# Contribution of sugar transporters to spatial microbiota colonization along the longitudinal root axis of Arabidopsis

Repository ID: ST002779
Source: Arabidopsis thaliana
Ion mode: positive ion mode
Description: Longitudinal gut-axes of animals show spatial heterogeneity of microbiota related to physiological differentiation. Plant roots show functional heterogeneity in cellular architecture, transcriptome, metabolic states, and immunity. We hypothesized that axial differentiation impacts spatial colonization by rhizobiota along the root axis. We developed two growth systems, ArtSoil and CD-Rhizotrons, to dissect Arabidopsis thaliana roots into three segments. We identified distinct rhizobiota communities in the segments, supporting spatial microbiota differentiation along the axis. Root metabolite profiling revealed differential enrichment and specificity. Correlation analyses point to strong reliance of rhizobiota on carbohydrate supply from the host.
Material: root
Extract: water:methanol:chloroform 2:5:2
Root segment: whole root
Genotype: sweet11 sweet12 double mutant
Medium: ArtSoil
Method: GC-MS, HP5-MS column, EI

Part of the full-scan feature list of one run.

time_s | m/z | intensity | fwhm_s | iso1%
370 | 247.0 | 1.8e4 | 1 | 24
370 | 189.0 | 1.5e4 | 2 | 24
370 | 133.0 | 1.5e4 | 2 | -
370 | 263.0 | 1.1e4 | 1 | 28
370 | 176.9 | 9.7e3 | 2 | 22
370 | 265.0 | 9.0e3 | 2 | -
370 | 140.0 | 8.4e3 | 1 | -
370 | 205.0 | 5.9e3 | 2 | -
370 | 119.0 | 5.9e3 | 1 | -
370 | 211.0 | 5.5e3 | 1 | 13
370 | 96.0 | 4.9e3 | 2 | -
370 | 203.0 | 4.5e3 | 1 | -
370 | 162.9 | 3.7e3 | 1 | -
370 | 175.0 | 3.6e3 | 2 | -
370 | 87.0 | 3.3e3 | 2 | -
370 | 266.0 | 3.1e3 | 1 | -
370 | 165.0 | 2.5e3 | 1 | -
370 | 145.0 | 2.5e3 | 2 | -
372 | 174.1 | 8.9e3 | 1 | -
372 | 85.1 | 2.4e4 | 1 | -
372 | 84.1 | 8.0e3 | 1 | -
372 | 113.1 | 6.6e3 | 2 | -
372 | 99.1 | 3.6e3 | 2 | -
373 | 110.0 | 2.1e4 | 2 | 8
373 | 135.0 | 9.3e3 | 2 | -
373 | 91.0 | 5.3e3 | 2 | -
373 | 104.0 | 2.9e3 | 2 | -
373 | 187.1 | 4.9e3 | 2 | 16
375 | 131.0 | 2.0e4 | 2 | -
375 | 192.1 | 1.9e4 | 1 | -
375 | 88.1 | 1.5e4 | 2 | -
375 | 100.0 | 8.6e3 | 2 | -
375 | 102.0 | 7.3e3 | 1 | -
375 | 193.1 | 7.1e3 | 1 | 18
375 | 115.0 | 5.2e3 | 2 | -
375 | 87.0 | 4.7e3 | 2 | -
375 | 88.9 | 3.1e3 | 2 | -
375 | 101.0 | 7.8e3 | 1 | -
375 | 129.0 | 6.3e3 | 2 | -
375 | 203.0 | 4.2e3 | 2 | -
375 | 61.0 | 4.1e3 | 2 | -
375 | 175.0 | 3.4e3 | 1 | -
375 | 105.0 | 2.8e3 | 4 | -
375 | 151.0 | 2.5e3 | 2 | -
377 | 285.0 | 3.3e3 | 1 | 28
378 | 221.1 | 5.3e3 | 1 | 21
378 | 174.0 | 9.1e3 | 1 | -
380 | 251.0 | 2.7e3 | 1 | 18
380 | 129.0 | 3.4e3 | 2 | -
380 | 173.1 | 2.4e4 | 2 | -
380 | 117.0 | 1.1e4 | 2 | -
380 | 146.1 | 2.8e3 | 2 | -
380 | 132.0 | 5.5e3 | 2 | -
383 | 105.0 | 6.4e3 | 2 | -
384 | 237.0 | 6.8e3 | 1 | -
384 | 193.0 | 6.6e3 | 2 | -
384 | 281.1 | 1.0e4 | 2 | 30
384 | 66.0 | 1.0e4 | 2 | -
384 | 133.0 | 8.6e3 | 2 | -
384 | 191.0 | 4.1e3 | 2 | -
384 | 81.0 | 2.5e3 | 2 | -
384 | 177.1 | 1.4e4 | 1 | 19
384 | 205.0 | 1.2e4 | 1 | 21
384 | 161.1 | 6.2e3 | 1 | 19
387 | 173.1 | 4.2e3 | 1 | 21
387 | 129.0 | 3.5e3 | 3 | -
388 | 117.0 | 5.8e3 | 2 | -
388 | 201.1 | 9.3e3 | 2 | 15
388 | 160.1 | 5.4e3 | 2 | 20
388 | 145.0 | 5.3e3 | 2 | -
388 | 98.0 | 3.4e3 | 2 | -
388 | 144.0 | 2.7e3 | 2 | -
389 | 83.0 | 3.3e3 | 2 | -
392 | 146.0 | 8.1e3 | 2 | -
392 | 156.0 | 5.5e3 | 1 | -
392 | 154.0 | 7.6e3 | 1 | 17
392 | 174.1 | 5.4e3 | 1 | 21
392 | 128.0 | 2.5e3 | 2 | -
393 | 170.0 | 5.9e3 | 1 | 13
393 | 217.1 | 6.8e3 | 2 | 25
396 | 117.0 | 6.7e3 | 2 | -
396 | 173.0 | 6.5e3 | 1 | 22
396 | 154.0 | 1.3e4 | 1 | -
396 | 155.0 | 3.9e3 | 1 | -
397 | 187.1 | 4.7e3 | 3 | 22
398 | 98.1 | 3.7e3 | 2 | -
398 | 70.1 | 1.5e4 | 2 | -
398 | 84.1 | 1.4e4 | 2 | -
398 | 99.1 | 5.0e3 | 2 | -
398 | 112.1 | 4.5e3 | 2 | -
398 | 67.0 | 2.6e3 | 3 | -
398 | 113.1 | 1.3e4 | 2 | 11
398 | 129.0 | 5.4e3 | 2 | -
398 | 143.0 | 4.3e3 | 2 | -
398 | 111.1 | 3.5e3 | 2 | -
399 | 83.1 | 1.4e4 | 2 | -
399 | 145.0 | 9.6e3 | 2 | -
399 | 117.0 | 9.1e3 | 2 | -
399 | 159.1 | 7.7e3 | 2 | -
399 | 115.1 | 5.2e3 | 2 | -
399 | 160.0 | 4.1e3 | 2 | -
399 | 109.0 | 3.7e3 | 2 | -
399 | 173.1 | 2.8e3 | 2 | -
399 | 146.1 | 2.7e3 | 4 | -
401 | 136.0 | 2.0e4 | 2 | 9
401 | 61.0 | 3.6e3 | 2 | -
401 | 111.1 | 3.5e3 | 2 | -
401 | 89.1 | 5.4e3 | 2 | -
401 | 112.1 | 5.2e3 | 2 | -
401 | 91.0 | 4.8e3 | 2 | -
402 | 244.0 | 9.2e3 | 2 | 23
402 | 151.0 | 4.9e3 | 2 | -
402 | 71.1 | 1.9e4 | 1 | -
402 | 84.1 | 5.4e3 | 2 | -
402 | 113.1 | 3.7e3 | 2 | -
402 | 85.1 | 1.1e4 | 2 | -
402 | 128.0 | 3.2e3 | 2 | -
402 | 146.1 | 2.5e3 | 1 | -
403 | 190.1 | 1.2e4 | 2 | -
403 | 100.0 | 6.2e3 | 2 | -
403 | 218.1 | 5.7e3 | 2 | 23
403 | 191.1 | 4.0e3 | 2 | -
403 | 87.9 | 2.9e3 | 4 | -
403 | 93.9 | 3.2e3 | 2 | -
403 | 101.4 | 2.5e3 | 1 | -
403 | 204.1 | 3.3e3 | 2 | -
407 | 71.1 | 6.7e3 | 3 | -
407 | 85.1 | 4.5e3 | 3 | -
410 | 117.0 | 5.7e3 | 4 | -
410 | 143.0 | 5.1e3 | 4 | -
410 | 160.0 | 3.4e3 | 3 | -
410 | 142.0 | 6.7e3 | 3 | -
413 | 225.0 | 8.1e3 | 1 | 21
413 | 240.0 | 7.1e3 | 1 | 20
413 | 105.0 | 5.5e3 | 2 | -
413 | 332.1 | 5.0e3 | 1 | 24
413 | 221.1 | 4.4e3 | 1 | -
413 | 88.0 | 4.1e3 | 2 | -
413 | 278.1 | 4.0e3 | 1 | 28
413 | 205.0 | 3.6e3 | 2 | -
413 | 155.0 | 8.6e3 | 2 | 17
413 | 103.0 | 1.0e4 | 2 | -
413 | 204.0 | 8.9e3 | 1 | -
413 | 176.1 | 4.8e3 | 2 | -
413 | 104.0 | 3.6e3 | 2 | -
413 | 101.0 | 3.2e3 | 2 | -
413 | 121.0 | 2.6e3 | 2 | -
413 | 87.1 | 1.6e4 | 2 | -
413 | 81.0 | 8.5e3 | 2 | -
413 | 95.1 | 7.3e3 | 2 | -
413 | 141.1 | 6.8e3 | 2 | -
413 | 123.1 | 6.1e3 | 2 | -
413 | 80.0 | 5.5e3 | 2 | -
413 | 111.1 | 4.8e3 | 2 | -
413 | 93.0 | 4.0e3 | 2 | -
413 | 114.0 | 3.2e3 | 2 | -
413 | 86.0 | 2.9e3 | 3 | -
414 | 139.1 | 1.3e4 | 2 | -
414 | 82.1 | 1.2e4 | 2 | -
414 | 126.0 | 1.2e4 | 2 | -
414 | 96.1 | 1.1e4 | 2 | -
414 | 124.1 | 9.6e3 | 2 | 17
414 | 122.1 | 9.2e3 | 2 | -
414 | 67.1 | 7.8e3 | 2 | -
414 | 138.1 | 6.8e3 | 2 | -
414 | 94.1 | 6.3e3 | 2 | -
414 | 68.1 | 4.2e3 | 2 | -
414 | 112.0 | 3.9e3 | 2 | -
414 | 108.0 | 3.7e3 | 2 | -
414 | 140.1 | 2.8e3 | 2 | -
415 | 325.1 | 1.7e4 | 1 | 35
415 | 265.0 | 6.3e3 | 2 | 28
415 | 249.0 | 4.8e3 | 1 | -
415 | 191.0 | 4.1e3 | 2 | -
415 | 192.9 | 3.6e3 | 2 | 20
417 | 228.0 | 6.4e3 | 1 | 18
417 | 129.0 | 3.0e3 | 2 | -
417 | 140.1 | 2.6e3 | 2 | -
417 | 112.1 | 4.3e3 | 2 | -
418 | 87.1 | 1.4e4 | 2 | -
418 | 139.1 | 1.3e4 | 2 | -
418 | 126.0 | 1.1e4 | 2 | -
418 | 96.1 | 1.1e4 | 2 | -
418 | 82.1 | 1.1e4 | 2 | -
418 | 81.1 | 8.6e3 | 2 | -
418 | 124.1 | 8.4e3 | 2 | 17
418 | 67.0 | 7.4e3 | 2 | -
418 | 95.1 | 6.6e3 | 2 | -
418 | 94.1 | 6.1e3 | 2 | -
418 | 141.1 | 5.8e3 | 2 | -
418 | 123.1 | 5.8e3 | 2 | -
418 | 80.1 | 5.3e3 | 2 | -
418 | 111.0 | 4.4e3 | 2 | -
418 | 93.1 | 3.7e3 | 2 | -
418 | 101.0 | 2.9e3 | 2 | -
418 | 121.0 | 2.9e3 | 2 | -
418 | 138.1 | 6.9e3 | 2 | -
418 | 122.1 | 6.9e3 | 2 | -
418 | 108.0 | 3.6e3 | 2 | -
419 | 115.0 | 4.1e3 | 4 | -
